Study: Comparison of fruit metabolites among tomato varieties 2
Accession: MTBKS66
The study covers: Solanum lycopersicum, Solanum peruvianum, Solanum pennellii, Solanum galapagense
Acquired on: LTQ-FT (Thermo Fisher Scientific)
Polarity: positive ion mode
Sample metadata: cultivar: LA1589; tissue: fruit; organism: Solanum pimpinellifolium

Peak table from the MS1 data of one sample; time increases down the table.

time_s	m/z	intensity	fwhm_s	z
1782	324.207	7.8e3	29	-
1782	1139.612	5.9e3	23	-
1784	239.212	1.3e4	20	-
1784	810.878	1.2e4	29	-
1784	541.615	8.1e3	16	-
1784	540.620	6.9e3	18	-
1787	541.280	2.2e4	40	-
1787	198.185	1.4e4	65	-
1787	378.042	7.7e3	86	-
1789	1125.682	8.8e3	36	-
1791	607.264	1.0e4	89	-
1793	236.184	5.9e4	18	-
1793	550.313	2.7e4	16	-
1793	625.253	2.1e4	9	-
1793	1120.729	9.7e3	18	-
1800	309.997	1.6e4	51	-
1800	810.432	1.3e4	127	-
1802	266.232	3.5e4	42	-
1802	143.060	9.6e3	20	-
1804	810.377	1.5e4	154	-
1807	612.207	5.4e3	11	-
1809	249.206	3.2e4	40	-
1809	380.042	7.3e3	53	-
1809	324.207	6.8e3	13	-
1811	142.097	5.6e4	47	-
1811	610.211	8.1e3	122	-
1813	308.000	1.4e4	20	-
1813	198.185	1.3e4	48	-
1816	239.212	1.5e4	139	-
1816	382.029	1.5e4	123	-
1816	207.159	1.2e4	52	-
1816	609.298	6.0e3	8	-
1818	142.097	5.7e4	8	-
1818	376.041	2.4e4	27	-
1818	818.411	1.9e4	28	-
1818	610.294	1.2e4	84	-
1818	379.032	6.7e3	31	-
1820	289.237	2.1e4	10	-
1820	1101.660	6.8e3	23	-
1820	237.187	6.2e3	16	-
1822	267.236	6.9e3	12	-
1825	294.264	6.5e3	55	-
1827	545.943	1.0e4	19	-
1829	143.118	1.2e4	157	-
1829	1004.485	1.2e4	12	-
1829	1141.651	7.5e3	22	-
1829	391.284	6.7e3	25	-
1834	470.355	1.0e4	25	-
1836	309.998	1.6e4	41	-
1838	207.159	1.1e4	75	-
1838	1125.680	8.8e3	19	-
1840	266.232	3.2e4	37	-
1840	812.417	1.3e4	48	-
1840	801.425	8.8e3	17	-
1846	249.206	3.0e4	41	-
1849	541.281	2.9e4	64	-
1849	810.879	1.2e4	43	-
1849	469.348	7.1e3	13	-
1851	343.295	4.8e4	10	-
1851	378.039	3.0e4	185	-
1851	381.035	2.3e4	55	-
1855	308.000	1.5e4	36	-
1855	546.278	8.4e3	41	-
1857	224.186	1.4e4	56	-
1857	609.298	9.6e3	28	-
1859	198.185	1.3e4	18	-
1859	1125.686	6.3e3	17	-
1861	309.998	1.5e4	48	-
1866	195.088	8.2e3	43	-
1868	142.097	5.2e4	44	1
1868	769.400	4.6e4	31	1
1870	787.411	2.3e4	35	-
1872	1495.789	1.1e4	41	-
1875	198.185	1.2e4	46	-
1877	308.000	1.4e4	22	-
1879	469.353	3.6e4	164	-
1879	788.413	9.6e3	33	-
1879	235.176	6.4e3	35	-
1879	235.137	5.1e3	25	-
1881	540.946	7.0e4	184	-
1881	378.046	6.2e3	20	-
1883	271.188	5.0e3	22	-
1885	377.035	7.0e3	23	-
1887	1495.801	1.2e4	13	-
1891	810.934	9.4e3	42	-
1893	236.184	6.2e4	30	-
1894	381.035	2.0e4	33	-
1896	142.097	5.0e4	24	-
1896	541.281	2.8e4	88	-
1896	376.042	2.8e4	28	1
1898	308.000	1.4e4	22	-
1898	610.294	7.4e3	17	-
1898	380.041	7.2e3	8	-
1898	1123.639	6.7e3	47	-
1909	382.029	1.6e4	60	-
1909	391.284	1.0e4	79	-
1912	1101.659	1.1e4	28	-
1912	611.275	5.0e3	8	-
1914	142.097	5.2e4	26	-
1914	309.998	1.6e4	34	-
1914	308.000	1.3e4	13	-
1914	224.186	1.3e4	15	-
1914	271.188	8.9e3	22	-
1914	235.176	7.0e3	13	-
1916	379.039	5.7e4	17	-
1918	610.211	1.0e4	53	-
1920	236.184	5.6e4	9	-
1920	224.186	1.2e4	19	-
1920	551.351	1.2e4	17	-
1924	540.946	7.0e4	92	-
1926	379.038	7.8e4	71	-
1926	236.184	6.6e4	13	-
1926	810.379	1.7e4	172	2
1926	378.045	6.1e3	27	-
1933	236.184	6.5e4	13	-
1933	313.237	2.1e4	15	-
1933	239.212	1.6e4	60	-
1933	235.176	7.9e3	15	-
1933	324.207	7.3e3	13	-
1937	142.097	5.2e4	32	-
1937	379.033	6.9e3	13	-
1941	378.039	3.1e4	102	-
1943	540.604	1.3e4	57	-
1943	235.176	8.5e3	15	-
1945	249.206	2.7e4	38	-
1945	207.159	1.3e4	23	-
1945	612.208	9.1e3	43	-
1947	224.186	1.2e4	45	-
1950	324.207	6.4e3	11	-
1952	266.232	3.3e4	72	-
1954	381.035	2.6e4	49	-
1954	309.997	1.6e4	36	-
1954	812.418	1.1e4	66	-
1956	760.575	8.8e3	57	-
1958	541.615	1.1e4	81	-
1958	376.004	3.3e3	15	-
1962	142.097	4.1e4	11	-
1962	1123.639	1.0e4	30	-
1965	810.879	1.2e4	40	-
1965	1120.728	1.1e4	92	-
1965	143.118	1.1e4	36	-
1967	198.185	1.3e4	66	-
1969	228.196	3.5e4	8	-
1969	646.371	6.3e3	19	-
1971	142.097	4.9e4	31	-
1971	309.998	1.5e4	24	-
1971	379.033	8.5e3	21	-
1973	811.385	5.9e3	12	-
1975	236.184	5.6e4	15	-
1977	228.196	7.5e4	6	-
1977	266.233	3.8e4	35	1
1977	1118.688	8.8e3	15	-
1979	541.281	3.3e4	63	-
1981	198.185	1.2e4	26	-
1981	469.347	7.1e3	18	-
1983	1118.721	3.8e4	290	-
1983	249.206	2.7e4	10	-
1983	610.294	9.5e3	76	-
1985	1119.691	4.1e3	16	-
1987	377.042	6.9e4	16	-
1987	810.935	1.1e4	89	-
1989	381.036	2.6e4	24	-
1989	236.178	7.5e3	22	-
1991	470.357	1.4e4	127	-
1991	143.118	9.5e3	43	-
1991	785.589	9.1e3	33	-
1993	142.098	4.6e4	39	-
1995	540.604	1.4e4	51	-
1995	540.621	6.8e3	39	3
1995	376.049	3.8e3	18	-
1997	379.038	7.2e4	19	-
1997	378.040	3.7e4	8	-
1997	382.029	1.4e4	64	-
1999	235.179	4.6e4	45	-
1999	142.098	3.7e4	10	-
1999	239.212	1.5e4	31	-
2006	207.159	7.7e3	25	-
2008	379.038	7.1e4	8	-
2008	266.233	4.3e4	6	-
2008	309.998	1.9e4	61	-
2008	811.372	4.8e3	14	-
2010	222.149	1.6e4	8	-
2012	249.206	5.0e4	27	-
2012	541.615	1.5e4	12	-
2012	224.186	1.2e4	49	-
2012	198.185	1.1e4	14	-
2014	266.233	6.5e4	23	-
2016	810.433	1.3e4	50	-
2016	1101.660	9.2e3	53	-
2018	377.041	8.1e4	39	-
2018	379.038	7.1e4	14	-
2018	609.298	1.2e4	91	-
2022	267.236	1.8e4	26	-
2022	271.188	1.5e4	33	-
2022	377.036	1.0e4	20	-
2024	249.206	8.1e4	18	-
2024	677.374	3.4e4	8	-
2024	280.248	1.1e4	10	-
2024	266.235	6.9e3	8	-
2026	770.569	6.8e3	24	-
